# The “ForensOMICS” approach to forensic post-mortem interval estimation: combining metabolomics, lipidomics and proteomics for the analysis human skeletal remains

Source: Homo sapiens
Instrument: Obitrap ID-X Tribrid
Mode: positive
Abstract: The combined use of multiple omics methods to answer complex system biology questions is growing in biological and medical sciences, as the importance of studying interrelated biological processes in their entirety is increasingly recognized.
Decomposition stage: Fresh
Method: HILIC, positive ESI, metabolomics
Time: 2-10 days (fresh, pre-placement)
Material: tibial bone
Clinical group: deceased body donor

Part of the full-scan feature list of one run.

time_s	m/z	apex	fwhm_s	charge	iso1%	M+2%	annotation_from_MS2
144	975.6607	9.8e5	3	2	103	-
144	130.1586	8.3e5	3	-	-	-
144	200.2368	7.2e5	3	1	12	-
144	997.6731	5.9e5	3	2	108	-
144	388.2541	3.5e5	4	1	18	-
144	230.2473	1.5e6	3	1	14	-
145	685.8019	9.8e5	5	3	101	-
145	724.4966	7.1e5	6	3	139	-
145	372.3471	5.4e5	4	1	25	-
145	214.2524	3.6e5	3	1	15	-
145	700.4771	4.2e5	7	1	33	-
147	383.2902	1.1e6	5	1	27	-	C21H39N2O4+
147	700.8118	5.6e5	6	-	-	-
148	739.1719	3.6e5	7	3	106	-
149	173.4593	5.0e5	3	-	-	-
149	715.1527	3.5e5	5	3	125	-
151	296.1696	4.5e5	4	1	17	-
155	438.3320	8.1e5	3	1	28	-
156	412.3165	1.1e6	3	1	20	-
156	429.3316	8.7e5	3	1	25	-	C23H45N2O5+
156	407.2900	7.2e5	3	1	27	-	FA 18:3 amide of glutamine, C23H38N2O4 [M+H]+
157	245.1124	4.0e5	3	-	-	-
157	344.1810	3.9e5	3	-	-	-
157	144.9817	6.9e5	3	-	-	-
157	458.3582	6.0e5	3	1	27	-
158	334.2368	1.2e6	3	-	-	-	C20H32NO3+
158	219.1737	1.1e6	3	1	15	-	C15H23O+
158	385.3786	7.6e5	3	1	24	-
158	415.2536	6.7e5	4	-	-	-
158	286.1389	6.1e5	4	-	-	-
158	335.1705	5.7e5	3	-	-	-
158	325.2265	3.5e5	3	1	33	-
158	388.2539	9.3e6	3	1	18	3	C16H38NO9+
158	432.2796	8.7e6	3	1	21	-	C18H42NO10+
158	476.3055	7.6e6	3	1	22	4
158	344.2273	6.6e6	3	1	18	-
158	520.3314	5.3e6	3	1	25	6
158	283.1743	4.9e6	3	1	14	-
158	300.2009	2.7e6	3	1	15	-
158	371.2274	1.4e6	3	-	-	-
158	393.2094	1.3e6	3	-	-	-
158	349.1828	1.2e6	3	-	-	-
158	437.2351	9.9e5	3	-	-	-
158	201.0435	3.6e5	3	-	-	-	C6H9N4O2S+
159	195.1222	1.5e7	3	1	9	-
159	239.1482	7.5e6	3	1	11	2
159	564.3573	3.7e6	3	1	25	7
159	217.1041	3.6e6	2	1	8	-
159	327.2005	3.2e6	3	1	17	-
159	608.3835	2.9e6	3	1	28	-
159	652.4096	2.3e6	2	1	30	7
159	160.1692	1.7e6	3	1	9	-	C9H22NO+
159	696.4358	1.4e6	3	1	40	-
159	133.0855	1.4e6	3	-	-	-
159	530.1825	1.3e6	3	1	28	55
159	305.1563	1.2e6	3	-	-	-
159	261.1302	1.1e6	3	-	-	-
159	594.1444	8.8e5	2	1	27	71
159	306.2419	8.7e5	3	1	15	-	C19H32NO2+
159	740.4622	7.9e5	4	1	37	-
159	177.1116	7.1e5	3	-	-	-
159	240.1799	6.5e5	3	-	-	-
159	481.2610	6.1e5	3	-	-	-
159	645.9659	6.1e5	3	-	-	-
159	139.1351	5.7e5	3	-	-	-
159	571.9291	5.6e5	19	1	17	-
159	408.1684	3.9e5	3	-	-	-
160	126.0546	8.3e5	10	-	-	-	C6H8NO2+
160	308.2212	8.1e5	3	1	21	-
161	423.2746	6.0e5	4	2	38	-
161	401.2615	4.6e5	4	2	41	-
161	784.4880	3.8e5	5	1	33	-
161	445.2876	6.9e5	4	2	45	-
162	130.1587	3.1e6	5	1	8	-
162	467.3004	7.9e5	4	2	49	-
162	245.0697	5.6e5	3	-	-	-	C8H13N4O3S+
162	489.3136	8.1e5	5	2	45	-
163	173.0780	2.8e6	4	1	5	-
163	511.3263	8.7e5	5	2	54	-
163	188.2004	6.4e5	4	1	12	-	C11H26NO+
163	264.1312	5.2e5	3	-	-	-
164	151.0961	2.0e6	3	1	8	-
164	533.3393	1.0e6	4	2	53	-
165	555.3522	1.0e6	4	2	53	-
166	599.3784	1.2e6	5	2	55	-
166	577.3653	1.0e6	5	2	48	-
167	245.0696	2.1e6	3	1	11	6
168	643.4045	2.0e6	5	2	52	-
168	621.3913	1.3e6	5	2	60	-
169	665.4177	1.9e6	4	2	62	-
169	687.4306	1.4e6	5	2	73	-
169	227.1748	3.5e5	5	-	-	-	C12H23N2O2+
169	206.1382	1.2e6	4	1	10	-	Dexpanthenol, C9H19NO4 [M+H]+
169	464.2986	3.8e5	6	3	70	-
170	709.4437	1.1e6	5	2	76	-
171	121.0393	2.7e6	3	1	5	-	C6H5N2O+
171	139.0498	1.5e6	3	1	7	-
171	731.4569	1.1e6	6	2	67	-
171	478.9740	7.6e5	5	3	92	-
171	493.6495	1.1e6	6	3	61	-
172	508.3245	1.1e6	6	3	71	-
172	753.4696	9.0e5	5	2	76	-
173	204.1225	4.0e5	3	1	14	-	C9H18NO4+
173	775.4827	1.0e6	6	2	80	-
174	537.6752	1.7e6	5	3	62	-
174	552.3505	1.4e6	5	-	-	-
174	522.9999	1.3e6	6	3	76	-
174	798.4988	3.8e5	5	-	-	-
176	253.0788	2.2e6	3	1	10	-	C9H14N2NaO5+
176	231.0969	1.6e6	3	1	9	-	C9H15N2O5+
176	567.0257	1.2e6	5	3	80	-
176	581.7013	1.1e6	4	3	84	-
176	552.6850	1.1e6	5	3	53	-
176	797.4956	8.6e5	6	2	78	-
176	819.5087	8.4e5	5	2	68	-
176	841.5215	7.2e5	3	2	92	-
176	596.3766	9.3e5	5	3	91	-
176	124.0390	7.9e5	4	1	5	-	C6H6NO2+
176	863.5344	6.0e5	5	2	78	-
176	611.3865	4.9e5	6	3	58	-
176	885.5477	4.2e5	5	2	80	-
176	494.8108	3.8e5	4	1	12	-
178	611.0521	6.1e5	6	1	16	-
178	625.7273	5.5e5	6	3	88	-
178	655.0784	3.5e5	5	1	25	-
180	267.1308	3.9e5	5	-	-	-
182	145.0967	7.8e6	3	1	6	-
182	127.0862	1.1e6	3	1	6	-
182	103.0862	8.4e5	3	-	-	-
182	167.0786	6.0e5	3	-	-	-	C6H12N2NaO2+
186	578.3367	8.4e5	6	-	-	-
186	325.1862	5.0e5	4	1	21	-	C15H25N4O4+
187	211.1072	1.3e6	5	1	11	-
187	507.2412	6.1e5	3	1	22	-
188	485.2598	8.0e5	3	1	26	-
188	622.3626	4.2e5	6	-	-	-
188	534.3107	1.7e6	5	1	24	5
188	243.1333	1.5e6	4	1	12	-	C11H19N2O4+
189	446.2590	3.5e6	4	1	20	3
189	490.2850	3.2e6	4	1	21	4
189	153.0655	6.8e5	3	-	-	-	C7H9N2O2+
189	224.1001	4.5e5	4	1	10	-
189	159.0760	2.2e6	4	1	6	-	C6H11N2O3+
189	126.0546	6.4e5	29	-	-	-	C6H8NO2+
189	181.0579	3.7e5	4	-	-	-
191	402.2330	2.3e6	5	1	18	3
193	214.1545	5.3e5	4	1	12	-	C10H20N3O2+
195	358.2068	1.6e6	5	1	14	2
195	363.1621	5.0e5	3	1	9	-
195	341.1803	4.7e5	5	1	17	-
197	236.1000	4.3e6	4	1	9	-
197	197.0916	1.3e6	4	1	11	-	C9H13N2O3+
197	214.1181	8.4e5	4	1	8	-	C9H16N3O3+
197	169.0967	8.1e5	5	1	9	-	C8H13N2O2+
197	319.1356	6.8e5	5	1	15	28
197	297.1536	5.2e5	5	1	14	-
197	314.1802	4.4e5	5	1	12	-
197	250.1156	4.1e5	4	1	12	-
198	126.0546	8.6e5	10	1	6	-	C6H8NO2+
202	275.1095	1.4e6	3	1	13	-
202	146.1172	8.2e5	3	1	5	6	C7H16NO2+
202	645.4642	6.4e5	8	1	27	-
202	623.4513	6.2e5	8	1	28	-
202	253.1276	5.3e5	5	1	9	-
202	343.2951	5.1e5	4	1	23	-	Lauramidopropyl betaine, C19H39N2O3 [M]+
202	601.9400	3.8e5	8	1	17	-
202	188.1277	2.5e6	5	1	9	-
203	151.0611	3.6e5	4	-	-	-	C6H7N4O+
204	231.0833	4.6e5	5	1	9	-
208	118.1222	4.8e5	5	1	6	-
209	210.0844	3.8e5	5	1	9	-
210	139.0498	1.7e6	5	1	7	-	Urocanic acid, C6H6N2O2 [M+H]+
210	265.1176	6.6e5	5	1	14	-	Phenylacetylglutamine, C13H16N2O4 [M+H]+
210	287.0995	3.9e5	5	1	14	-
215	116.1066	3.5e7	3	1	0	-	C6H14NO+
215	117.1099	2.5e6	4	1	3	-
215	138.0909	7.4e5	5	1	8	-	C8H12NO+
217	116.1067	1.6e7	4	-	-	-	C6H14NO+
226	174.1233	5.1e6	4	1	7	1	C7H16N3O2+
226	130.1587	1.1e6	34	-	-	-
231	184.1076	5.1e5	5	1	9	-	C8H14N3O2+
232	667.9793	4.5e5	8	-	-	-
232	520.3317	4.2e5	17	-	-	-
232	755.5294	4.1e5	4	2	70	-
232	712.0052	3.9e5	18	1	17	-
232	682.4961	3.8e5	10	-	-	-
233	142.1223	3.7e5	5	1	8	-	C8H16NO+
236	421.1690	9.8e5	5	1	17	-
236	222.0844	8.6e5	5	1	8	-
236	392.1904	4.0e5	7	1	18	-
236	139.0497	3.6e5	2	-	-	-
237	399.1870	7.9e5	4	1	20	-
237	126.0546	5.3e5	14	-	-	-	C6H8NO2+
238	159.0760	6.0e5	5	1	8	-
238	327.1655	3.7e5	5	1	17	-
242	524.3703	5.1e5	7	1	29	-	LPC 18:0, C26H54NO7P [M+H]+
243	103.1056	5.2e5	4	-	-	-
244	102.1022	8.4e6	5	1	0	-	C4H12N3+
245	130.0859	5.7e6	5	1	7	-	C6H12NO2+
245	130.1587	1.2e6	17	-	-	-
245	103.1055	5.0e5	2	-	-	-
245	101.0593	4.7e5	2	-	-	-	C5H9O2+
245	203.1385	4.2e5	5	1	11	-	C9H19N2O3+
245	158.0243	3.8e5	4	-	-	-
246	128.0814	3.7e5	2	1	6	20	C5H10N3O+
247	160.1076	6.6e7	6	1	6	-	C6H14N3O2+
247	161.1046	7.3e5	6	-	-	-
248	101.0594	9.1e5	5	-	-	-	C5H9O2+
248	126.0545	5.7e5	7	-	-	-	C6H8NO2+
248	128.0814	3.6e5	3	1	6	-	C5H10N3O+
251	270.1441	4.1e5	6	1	13	-	C12H20N3O4+
252	140.0815	7.3e5	5	1	6	-
253	201.1229	3.5e5	5	1	8	-	C9H17N2O3+
255	667.4775	5.4e5	24	-	-	-
255	160.1328	4.4e5	4	1	7	-	C8H18NO2+
255	196.0688	7.1e5	8	1	7	-
257	689.4902	5.9e5	15	-	-	-
257	124.0865	5.2e5	5	1	8	-	C6H10N3+
257	173.4597	4.1e5	2	-	-	-
258	126.0545	5.1e5	9	-	-	-	C6H8NO2+
262	496.3389	6.4e5	6	1	32	5	LPC 16:0, C24H50NO7P [M+H]+
262	792.0596	3.9e5	39	1	23	-
262	712.0053	3.7e5	18	-	-	-
266	459.0846	1.0e6	5	1	14	52
266	523.0458	5.5e5	5	1	24	59
269	296.0428	2.0e6	7	1	10	49
269	238.0427	1.2e6	7	1	6	37
269	418.0582	1.1e6	7	1	14	57
269	222.0843	8.3e5	5	1	9	-
269	237.0349	4.7e5	6	-	-	-
269	535.3989	3.9e5	45	-	-	-
269	482.0197	3.7e5	6	1	15	54
272	293.1212	4.9e5	6	1	16	-
272	302.1953	3.7e5	6	-	-	-
277	126.0546	4.4e5	11	-	-	-	C6H8NO2+
278	711.5032	5.8e5	6	-	-	-
278	660.4832	3.7e5	10	2	44	-
282	127.0975	1.0e6	5	1	6	-	C5H11N4+
283	238.0792	4.1e5	5	1	10	-
283	112.0865	3.5e5	3	1	8	-	C5H10N3+
287	293.1213	6.2e5	6	1	14	-
287	254.1129	3.9e5	7	1	11	-	C11H16N3O4+
291	136.0613	4.3e6	6	1	5	1	Adenine, C5H5N5 [M+H]+
292	329.1810	7.4e5	6	-	-	-	C14H25N4O5+
293	128.0814	7.7e6	6	1	6	-	C5H10N3O+
296	158.1535	5.4e5	5	1	10	-
307	492.2444	1.5e6	6	1	24	5
308	137.0454	2.2e7	6	1	0	-
308	159.0273	2.5e6	6	1	6	-
308	138.0486	1.3e6	6	1	3	-
308	295.0654	5.0e5	5	1	12	-
309	130.1586	1.3e6	67	-	-	-
312	114.0658	3.2e7	6	1	0	-	C4H8N3O+
312	227.1245	1.6e6	5	1	9	-	C8H15N6O2+
312	115.0691	1.4e6	7	1	3	-
312	136.0477	5.8e5	6	-	-	-
312	115.0628	3.7e5	6	-	-	-
316	151.1437	3.9e5	4	-	-	-	C6H19N2O2+
316	160.1328	1.3e6	6	1	10	-	C8H18NO2+
316	130.1586	1.1e6	11	-	-	-
324	105.1099	6.1e5	2	-	-	-
326	104.1067	2.9e7	2	-	-	-	C5H14NO [M]+
328	637.4672	1.1e6	6	1	36	-
328	130.1586	9.3e5	6	-	-	-
328	527.4017	6.1e5	6	-	-	-
328	593.9426	5.7e5	6	2	53	-
328	571.9292	5.6e5	3	2	49	-
328	791.5584	5.5e5	4	2	80	-
328	645.9660	5.2e5	3	-	-	-
328	770.0469	4.9e5	2	1	28	-
328	689.9920	4.6e5	3	-	-	-
328	726.5229	4.0e5	5	-	-	-
328	712.0055	3.9e5	3	-	-	-
328	814.0734	3.8e5	3	2	54	-
329	104.1066	1.1e8	6	1	0	-	C5H14NO [M]+
329	105.1098	7.2e6	6	1	2	-
334	104.1067	2.7e7	3	-	-	-	C5H14NO [M]+
335	755.5295	3.8e5	9	-	-	-
338	104.1069	7.7e6	3	1	7	-
338	659.4801	1.2e6	19	-	-	-
338	571.4278	1.1e6	6	-	-	-
338	681.4930	1.1e6	10	-	-	-
338	593.4408	9.7e5	35	-	-	-
338	549.4150	8.3e5	10	-	-	-
338	711.5037	5.2e5	8	-	-	-
338	733.5167	4.5e5	32	-	-	-
338	579.9269	4.0e5	10	1	13	-
338	813.5714	4.0e5	6	-	-	-
338	513.3861	3.6e5	10	1	16	-
343	156.0764	3.6e5	6	1	5	-	C6H10N3O2+
349	146.0808	1.9e6	6	1	6	-	C6H12NO3+
349	660.4833	3.6e5	26	-	-	-
351	202.1797	6.6e5	6	1	13	-	4-Hydroxy-1-(2-hydroxyethyl)-2,2,6,6-tetramethylpiperidine, C11H23NO2 [M+H]+
352	126.0546	4.6e5	42	-	-	-	C6H8NO2+
353	104.1066	7.9e5	11	-	-	-
356	704.0078	8.0e5	35	-	-	-
358	623.4511	6.6e5	35	-	-	-
358	770.0467	6.3e5	12	-	-	-
358	667.4774	6.3e5	25	-	-	-
358	527.9033	3.7e5	8	-	-	-
368	681.9946	9.1e5	36	-	-	-
368	726.0209	7.8e5	3	2	47	-
368	689.4904	6.0e5	4	-	-	-
368	601.4382	5.9e5	4	1	30	-
368	835.5840	3.8e5	3	1	44	-
369	130.0973	9.7e6	5	-	-	-	C5H12N3O+
371	130.0971	1.5e7	5	1	0	-	C5H12N3O+
371	112.0865	2.7e6	8	1	8	-
371	131.1004	8.6e5	8	-	-	-
371	126.0546	3.9e5	17	-	-	-	C6H8NO2+
374	198.1595	5.1e5	6	1	10	-	C10H20N3O+
376	126.0546	4.4e5	21	-	-	-	C6H8NO2+
378	217.1289	1.8e6	5	1	7	-
378	130.1586	1.7e6	22	1	10	-
378	725.5189	1.1e6	4	-	-	-
378	637.9684	8.3e5	4	-	-	-
378	769.5449	7.3e5	8	-	-	-
378	645.4641	6.9e5	4	-	-	-
378	432.2797	6.9e5	10	1	23	-
378	476.3057	6.0e5	22	1	26	-
378	388.2539	5.8e5	22	-	-	-
378	520.3315	5.8e5	4	-	-	-
378	792.0595	5.0e5	4	2	57	-
378	667.9790	4.8e5	6	-	-	-
378	712.0049	4.6e5	4	-	-	-
378	665.4176	4.6e5	4	2	65	-
378	687.4306	4.5e5	4	2	60	-
378	344.2274	4.2e5	6	1	17	-
378	813.5706	4.0e5	4	1	51	-
378	643.4045	3.9e5	5	2	59	-
378	682.4957	3.9e5	4	-	-	-
378	709.4436	3.9e5	6	2	60	-
378	564.3575	3.8e5	7	1	30	-
378	748.5349	3.7e5	4	1	9	-
378	734.0180	3.6e5	4	-	-	-
393	493.2285	9.6e5	7	1	26	5
393	145.0967	3.9e5	60	-	-	-
396	130.1586	1.3e6	27	-	-	-
397	146.1171	1.7e6	6	1	7	-	C7H16NO2+
399	238.0792	6.7e5	6	1	9	-
400	199.0708	3.7e5	6	-	-	-	C8H11N2O4+
402	216.0973	5.1e5	7	1	10	-	C8H14N3O4+
407	494.8109	5.7e6	2	1	16	3
407	471.7950	3.5e6	2	1	11	3
407	410.7877	1.2e6	2	-	-	-
407	489.8057	1.2e6	2	-	-	-
407	492.8157	1.1e6	2	1	15	-
407	137.0706	1.0e6	5	1	9	-	C7H9N2O+
407	453.7846	1.0e6	2	1	14	-
407	512.8212	8.8e5	2	1	14	-
407	428.7980	8.3e5	2	-	-	-
407	427.8140	7.7e5	2	-	-	-
407	549.2657	6.9e5	5	1	27	6	C25H37N6O8+
407	469.7997	6.8e5	2	-	-	-
407	470.8110	6.0e5	2	-	-	-
407	570.7115	4.9e5	2	1	17	-
407	412.7832	4.5e5	2	-	-	-
407	303.8830	3.7e5	5	1	10	-
407	451.8141	3.6e5	2	-	-	-
408	712.3289	3.5e5	5	1	38	10
411	493.2286	2.8e6	6	1	25	5
421	130.1586	9.2e5	13	-	-	-
422	197.1392	6.3e5	5	1	11	-
427	244.2013	3.4e5	4	1	13	-	C12H26N3O2+
437	130.1585	6.4e5	3	-	-	-
438	137.0705	2.0e6	4	1	7	-	1-Methylnicotinamide, C7H9N2O [M]+
438	118.0971	1.4e6	5	1	7	-	C4H12N3O+
438	130.1586	6.7e5	26	-	-	-
441	116.0814	1.2e6	3	1	4	-	C4H10N3O+
441	550.2495	7.7e5	5	1	29	5	C25H36N5O9+
446	154.0971	4.2e6	5	1	8	-	N-Acetylhistamine, C7H11N3O [M+H]+
446	129.1019	4.0e5	4	1	5	-	C6H13N2O+
450	146.0920	6.0e5	5	1	6	-	C5H12N3O2+
450	159.1236	5.7e5	6	1	6	-	C6H15N4O+
455	713.3124	4.7e5	5	1	41	11
462	384.1874	9.3e5	4	1	19	2
462	313.1497	8.9e5	4	1	15	3	C13H21N4O5+
463	551.2524	4.4e5	5	1	18	-
465	550.2492	1.4e6	5	-	-	-	C25H36N5O9+
472	220.1285	3.5e5	4	1	8	-	C8H18N3O4+
474	230.1856	1.2e7	2	1	12	-
474	130.1586	5.9e5	22	-	-	-
477	150.1120	9.6e5	4	1	7	-
477	338.0494	6.8e5	5	-	-	-
477	713.0652	6.3e5	5	1	14	75
477	285.0463	5.5e5	5	-	-	-
477	340.0467	5.3e5	5	-	-	-
477	711.0683	5.1e5	5	1	17	-
477	287.0433	3.7e5	5	-	-	-
478	159.1236	9.4e5	5	1	6	-	C6H15N4O+
483	132.1015	3.7e5	2	-	-	-
487	166.0858	1.7e6	7	1	11	-	Phenylalanine, C9H11NO2 [M+H]+
487	132.1015	1.7e6	7	1	6	-
487	120.0804	9.7e5	4	-	-	-	C8H10N+
487	241.9973	8.2e5	5	1	10	14
488	128.0814	7.1e5	3	1	5	-	C5H10N3O+
488	542.7298	4.8e5	5	1	8	51
488	145.1079	6.4e6	5	1	5	-
488	290.8464	1.1e6	5	1	3	28
488	206.8853	7.5e5	5	-	-	-
